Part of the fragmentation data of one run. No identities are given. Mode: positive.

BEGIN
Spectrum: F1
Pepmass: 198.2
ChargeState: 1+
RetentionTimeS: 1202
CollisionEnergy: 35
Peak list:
66.9|24  68.9|43
70.9|14  71.9|23
79.0|12  80.9|56
82.9|100  85.9|20
92.9|39  94.9|53
95.9|7  97.0|97
100.0|36  101.9|8
104.9|14  105.9|12
107.0|60  108.9|18
110.0|11  110.9|33
114.0|29  118.8|6
120.3|6  121.0|55
124.3|5  125.0|12
128.0|25  135.1|12
138.0|7  139.0|14
141.8|7  156.1|9
163.1|19  180.1|27
181.2|12  198.0|5
END

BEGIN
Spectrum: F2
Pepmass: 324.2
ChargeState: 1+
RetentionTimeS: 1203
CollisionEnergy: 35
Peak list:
212.1|4  268.1|100
END

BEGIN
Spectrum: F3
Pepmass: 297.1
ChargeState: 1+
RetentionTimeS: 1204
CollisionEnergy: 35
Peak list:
279.1|4  281.0|100
END

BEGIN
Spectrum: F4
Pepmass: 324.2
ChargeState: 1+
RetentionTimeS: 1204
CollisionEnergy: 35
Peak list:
212.1|2  213.1|4
268.1|45  269.1|100
307.0|3  308.3|3
END

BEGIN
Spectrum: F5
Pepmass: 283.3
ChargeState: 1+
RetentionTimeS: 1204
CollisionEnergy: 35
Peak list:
88.9|13  92.9|3
95.0|4  96.9|5
106.9|5  109.0|6
111.0|7  123.1|4
124.9|4  133.1|27
135.1|10  137.2|3
138.8|4  149.0|10
151.1|5  155.2|3
169.8|5  171.5|22
177.1|33  185.1|7
195.2|5  199.1|5
213.1|12  227.1|6
237.2|6  239.3|6
241.0|41  242.0|6
247.2|27  248.3|5
255.0|12  265.2|100
266.9|63  268.0|15
269.5|6  277.7|3
END

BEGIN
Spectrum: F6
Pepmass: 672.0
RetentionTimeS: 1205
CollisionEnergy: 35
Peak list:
283.2|64  309.0|31
325.3|22  365.5|25
455.5|100  513.3|60
608.7|18  645.3|51
654.6|54  663.2|22
END

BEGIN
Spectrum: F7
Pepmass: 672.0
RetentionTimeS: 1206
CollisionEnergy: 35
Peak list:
305.8|24  371.2|25
513.3|20  567.4|100
613.6|25  635.8|59
643.4|15
END

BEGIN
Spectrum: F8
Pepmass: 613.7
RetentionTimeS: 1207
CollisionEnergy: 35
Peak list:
177.1|5  191.9|9
195.1|3  205.2|11
218.9|5  305.5|20
306.4|6  307.4|100
308.4|12  321.1|7
327.2|10  349.3|7
353.1|9  397.5|9
415.2|17  454.2|6
455.0|14  473.2|7
497.3|6  520.6|5
527.4|3  559.8|7
594.0|3  595.4|6
597.8|23
END

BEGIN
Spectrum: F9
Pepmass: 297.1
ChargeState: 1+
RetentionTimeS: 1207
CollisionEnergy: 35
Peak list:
212.0|2  229.1|2
253.1|6  257.3|5
263.2|3  281.1|37
283.1|100
END

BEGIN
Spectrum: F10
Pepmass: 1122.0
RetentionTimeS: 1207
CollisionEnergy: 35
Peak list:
442.6|2  512.0|6
554.7|4  574.0|3
666.2|2  675.1|4
678.1|3  758.0|2
766.1|5  766.8|6
778.0|38  790.1|7
871.1|4  878.0|21
879.1|10  890.0|63
891.0|9  969.9|21
970.9|6  989.9|100
991.0|20  1122.0|93
END

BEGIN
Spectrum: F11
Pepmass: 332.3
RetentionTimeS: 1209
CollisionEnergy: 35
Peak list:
111.8|2  145.1|7
158.0|3  184.0|3
207.3|3  217.4|4
228.2|3  229.3|3
252.8|3  255.5|9
260.2|3  269.1|11
269.9|3  271.9|4
275.3|2  285.5|7
286.2|4  287.0|2
291.1|8  295.4|3
300.2|3  303.1|3
313.7|100  314.5|7
317.7|5  323.6|4
END

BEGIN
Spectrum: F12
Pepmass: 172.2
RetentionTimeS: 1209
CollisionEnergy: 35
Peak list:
57.0|5  66.9|2
72.0|6  83.0|7
87.9|3  88.9|8
89.9|16  95.7|2
99.9|3  102.1|5
111.7|5  112.9|10
113.9|4  115.9|47
124.0|3  125.9|24
127.1|3  128.9|5
129.8|10  130.9|97
139.7|5  143.9|10
145.2|2  148.9|3
153.9|100  155.0|18
END

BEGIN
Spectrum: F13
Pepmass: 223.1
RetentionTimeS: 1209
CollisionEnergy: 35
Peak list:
207.0|100  209.0|9
END

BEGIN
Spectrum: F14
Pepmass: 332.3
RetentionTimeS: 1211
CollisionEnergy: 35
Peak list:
94.7|2  102.2|3
123.0|6  125.0|7
136.8|9  150.0|4
155.8|4  173.0|2
183.3|2  191.0|3
192.0|3  197.9|3
199.1|11  213.4|8
244.8|2  250.8|7
254.7|9  255.5|11
256.2|18  262.1|3
263.0|4  273.7|5
286.5|6  289.0|10
290.8|3  291.9|13
304.1|16  304.9|7
308.6|4  313.9|100
315.0|11  316.4|3
317.3|4  318.2|4
END

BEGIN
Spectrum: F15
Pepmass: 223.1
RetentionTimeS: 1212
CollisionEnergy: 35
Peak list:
205.1|2  207.0|100
209.0|10
END

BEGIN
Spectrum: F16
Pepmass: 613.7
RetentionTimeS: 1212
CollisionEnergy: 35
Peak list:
177.1|45  221.1|12
305.4|100  306.3|33
307.3|58  308.5|38
349.9|17  367.2|19
397.4|21  415.4|23
427.5|50  533.4|32
568.0|47  573.6|10
END

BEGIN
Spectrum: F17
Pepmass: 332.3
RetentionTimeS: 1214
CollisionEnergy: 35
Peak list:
125.0|3  162.0|3
202.1|3  217.7|3
221.1|3  237.2|5
247.9|4  252.0|9
256.1|14  258.5|3
262.3|4  269.0|3
284.4|5  285.8|5
287.1|8  291.1|9
301.8|4  303.1|6
304.2|2  313.9|100
315.0|12  316.8|8
END

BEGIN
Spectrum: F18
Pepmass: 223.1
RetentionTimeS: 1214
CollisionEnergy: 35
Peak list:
195.0|2  207.0|100
209.0|9
END

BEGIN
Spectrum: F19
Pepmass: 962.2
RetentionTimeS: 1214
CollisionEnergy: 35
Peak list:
903.8|100
END

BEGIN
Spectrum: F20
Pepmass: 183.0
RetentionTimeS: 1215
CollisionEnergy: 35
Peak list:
104.9|2  141.9|100
165.0|6
END

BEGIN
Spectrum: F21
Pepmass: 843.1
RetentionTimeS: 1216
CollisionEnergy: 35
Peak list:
806.7|100
END

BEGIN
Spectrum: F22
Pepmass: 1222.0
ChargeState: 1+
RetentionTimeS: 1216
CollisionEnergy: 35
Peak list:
654.8|2  656.0|2
766.0|16  778.1|2
865.9|6  867.2|4
877.9|17  879.0|8
890.0|13  891.2|3
957.7|3  969.8|3
977.9|27  978.9|5
980.0|4  989.9|57
990.9|15  1089.9|100
1090.9|22  1222.0|63
END

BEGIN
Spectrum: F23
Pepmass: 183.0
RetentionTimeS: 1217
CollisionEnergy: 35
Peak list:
104.9|3  141.8|100
165.0|5
END

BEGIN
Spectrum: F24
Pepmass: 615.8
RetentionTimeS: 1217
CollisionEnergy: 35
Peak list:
251.2|40  281.2|8
307.7|47  308.3|30
309.4|25  335.4|15
459.5|12  465.3|28
512.5|13  552.6|20
580.6|24  597.6|100
615.5|24
END

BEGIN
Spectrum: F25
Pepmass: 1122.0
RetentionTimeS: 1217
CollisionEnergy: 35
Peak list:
414.3|2  666.1|3
757.9|3  766.1|4
778.1|13  778.9|3
790.1|2  858.0|2
870.1|3  877.9|25
879.0|7  890.1|51
891.0|7  909.3|4
970.0|6  970.6|2
990.0|100  991.1|26
1122.0|48
END

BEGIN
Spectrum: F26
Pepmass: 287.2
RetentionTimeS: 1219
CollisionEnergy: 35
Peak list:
92.9|4  95.0|4
107.1|4  121.1|7
122.8|8  136.9|6
143.1|5  145.1|6
149.1|16  156.9|4
158.9|11  162.9|4
171.0|6  175.1|9
177.1|13  187.1|9
191.0|6  199.0|31
203.1|5  205.2|9
213.4|5  216.0|5
223.0|9  224.9|11
227.1|27  229.0|15
231.2|15  241.4|9
243.0|7  245.2|19
246.0|7  258.7|8
259.4|4  269.1|100
270.1|8  287.0|5
END

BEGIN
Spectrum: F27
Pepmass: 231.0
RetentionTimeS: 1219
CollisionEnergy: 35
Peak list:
140.9|100  186.7|35
189.3|4  189.9|9
202.7|6  213.0|12
END

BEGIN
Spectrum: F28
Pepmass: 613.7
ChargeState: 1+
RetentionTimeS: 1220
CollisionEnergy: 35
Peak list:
221.1|14  233.9|15
301.9|18  306.3|43
307.4|44  308.6|100
320.3|5  333.3|15
349.2|15  365.3|13
394.5|8  397.2|9
415.3|34  506.9|6
525.3|18  569.4|26
570.6|20  572.3|24
577.5|15  590.0|48
595.1|32  595.9|89
596.9|17
END

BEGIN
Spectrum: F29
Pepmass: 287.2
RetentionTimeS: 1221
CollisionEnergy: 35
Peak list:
95.0|6  101.1|8
121.2|6  135.1|10
145.1|6  149.0|16
151.0|8  161.0|19
162.8|23  165.0|9
171.9|5  175.1|5
176.9|32  187.0|9
199.1|21  201.2|5
211.0|8  213.6|9
215.2|5  217.1|6
222.9|31  225.1|17
227.2|19  229.2|7
231.1|22  239.0|9
240.7|6  242.2|14
243.2|7  245.4|23
246.3|8  251.2|6
259.0|44  269.1|100
270.9|36  287.5|6
END

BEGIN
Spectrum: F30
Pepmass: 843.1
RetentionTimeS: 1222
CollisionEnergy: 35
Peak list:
371.2|23  541.4|36
712.0|37  801.1|47
806.3|76  812.7|40
824.3|100
END

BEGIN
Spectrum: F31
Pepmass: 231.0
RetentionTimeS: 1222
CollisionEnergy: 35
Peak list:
140.8|100  145.0|4
149.0|3  158.9|4
184.9|3  186.1|4
186.8|34  189.7|46
202.9|6  207.9|5
212.4|4  213.1|26
214.1|2  215.9|3
230.7|2
END

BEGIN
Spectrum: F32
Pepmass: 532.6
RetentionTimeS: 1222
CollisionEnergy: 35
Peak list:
260.0|4  280.5|3
282.3|100  283.4|11
284.4|3  294.7|9
308.0|3  322.6|5
329.6|3  356.4|7
391.4|7  403.1|4
419.9|11  426.2|9
449.1|3  459.3|4
460.1|8  470.9|3
486.3|4  488.8|3
491.7|9  502.2|7
508.4|10  511.8|4
515.0|15  515.6|7
END

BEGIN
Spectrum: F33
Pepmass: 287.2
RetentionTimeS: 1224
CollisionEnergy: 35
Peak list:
94.9|7  107.1|7
109.1|8  119.2|7
121.0|6  125.2|6
145.2|4  147.1|6
149.0|11  151.0|5
157.3|4  159.0|4
160.9|9  163.1|12
165.0|6  171.0|6
173.0|8  175.0|8
177.1|12  188.8|7
189.4|4  199.0|33
203.1|5  205.2|5
215.6|6  217.2|6
222.9|11  225.0|17
227.2|11  229.1|12
231.0|13  245.8|5
248.9|10  259.3|25
269.2|100  271.0|19
END

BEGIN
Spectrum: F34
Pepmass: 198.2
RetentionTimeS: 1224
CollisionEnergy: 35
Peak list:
66.9|18  68.9|53
70.9|14  71.9|15
79.0|16  80.9|47
82.2|8  82.9|100
85.0|7  85.9|16
92.9|50  94.9|57
97.0|97  99.8|27
104.9|10  105.9|14
106.9|47  109.0|18
109.8|6  110.9|55
113.9|43  119.9|6
120.9|62  122.8|7
125.0|31  127.9|30
135.0|20  137.2|5
138.4|9  139.4|5
141.9|7  156.1|12
156.9|9  163.1|12
170.2|6  180.1|30
END

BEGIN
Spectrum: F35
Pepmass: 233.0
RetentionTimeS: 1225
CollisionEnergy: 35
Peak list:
176.9|4  191.9|100
209.7|14  214.9|4
217.9|12
END

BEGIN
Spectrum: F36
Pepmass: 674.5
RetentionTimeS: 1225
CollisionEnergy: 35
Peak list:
408.9|22  549.9|52
620.0|84  628.0|20
630.2|82  635.9|100
646.3|46  655.9|37
674.7|56
END

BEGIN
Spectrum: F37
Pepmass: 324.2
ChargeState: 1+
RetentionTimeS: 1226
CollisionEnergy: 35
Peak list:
212.0|2  268.1|100
END

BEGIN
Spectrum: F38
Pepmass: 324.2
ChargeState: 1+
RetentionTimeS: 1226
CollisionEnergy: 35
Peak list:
212.1|2  213.0|2
268.2|37  269.1|100
307.2|5  308.3|2
END

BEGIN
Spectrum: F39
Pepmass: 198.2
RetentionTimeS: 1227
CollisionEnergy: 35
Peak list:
66.9|17  68.8|47
71.0|9  72.0|16
78.9|13  80.9|32
82.9|100  83.8|5
84.8|9  85.9|27
88.0|4  92.8|41
94.9|51  96.9|99
99.9|52  105.0|14
105.9|5  107.0|53
109.0|13  110.0|10
110.9|49  113.9|25
120.2|13  120.9|61
123.1|5  123.8|15
125.0|23  128.0|26
134.9|14  139.0|6
141.9|17  156.2|14
156.9|8  163.1|11
170.1|6  180.0|26
END

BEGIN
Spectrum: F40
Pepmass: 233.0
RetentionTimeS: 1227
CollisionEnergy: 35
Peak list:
176.8|3  191.8|100
209.8|13  214.9|4
217.9|12
END

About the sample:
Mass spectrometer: LTQ-FT (Thermo Fisher Scientific)
Sample: blank injection
Project: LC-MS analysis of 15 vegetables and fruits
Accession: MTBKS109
